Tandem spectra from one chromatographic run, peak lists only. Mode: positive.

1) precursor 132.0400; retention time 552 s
up to 5%	100.0319 104.0225 113.9917
5 to 30%	87.0375 87.9826 105.1096
over 30%	86.0799 88.9831

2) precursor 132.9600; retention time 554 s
up to 5%	115.1331
5 to 30%	87.0995 101.0153 105.0661
over 30%	88.9396

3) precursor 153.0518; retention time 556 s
5 to 30%	93.1166 109.1437 136.0900 139.1851
over 30%	121.0904 125.0889 135.0790

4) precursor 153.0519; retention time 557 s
up to 5%	123.1035
5 to 30%	93.1122 107.0932 109.0727 111.1039 139.1010
over 30%	121.0741 125.0860 135.0751

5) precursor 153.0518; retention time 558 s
up to 5%	81.0798
5 to 30%	93.0838 97.1287 107.0737 109.1369 111.0904 136.0803 139.1156
over 30%	121.0150 125.0807 135.0413

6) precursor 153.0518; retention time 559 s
up to 5%	81.0726 97.0695
5 to 30%	93.0583 107.1121 109.1461 111.1282 136.0736 139.0365
over 30%	121.0604 125.0828 135.0731

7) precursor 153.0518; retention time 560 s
5 to 30%	83.0898 93.0576 97.0914 139.1556
over 30%	121.0709 125.1080 135.0751

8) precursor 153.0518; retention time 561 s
up to 5%	136.1020
5 to 30%	93.0770 109.1151 111.1200 139.0574
over 30%	121.0750 125.0818 135.0707

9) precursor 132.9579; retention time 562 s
5 to 30%	87.0883 88.0597
over 30%	88.9941 101.0459

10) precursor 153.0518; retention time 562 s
up to 5%	95.0551
5 to 30%	81.1130 83.0857 107.1237 109.1249 139.1301
over 30%	121.0456 125.0822 135.0732

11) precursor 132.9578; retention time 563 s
5 to 30%	87.0613 88.0696 105.0753
over 30%	89.0052 101.0267

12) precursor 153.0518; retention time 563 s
up to 5%	83.0644 95.0886 136.0623
5 to 30%	111.0497 139.0994
over 30%	121.0153 125.0794 135.0079

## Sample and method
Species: Homo sapiens
Mass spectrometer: LTQ Orbitrap Velos (Thermo Scientific)
Study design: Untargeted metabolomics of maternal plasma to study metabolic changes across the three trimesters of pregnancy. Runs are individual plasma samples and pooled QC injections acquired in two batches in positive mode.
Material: maternal plasma
Study: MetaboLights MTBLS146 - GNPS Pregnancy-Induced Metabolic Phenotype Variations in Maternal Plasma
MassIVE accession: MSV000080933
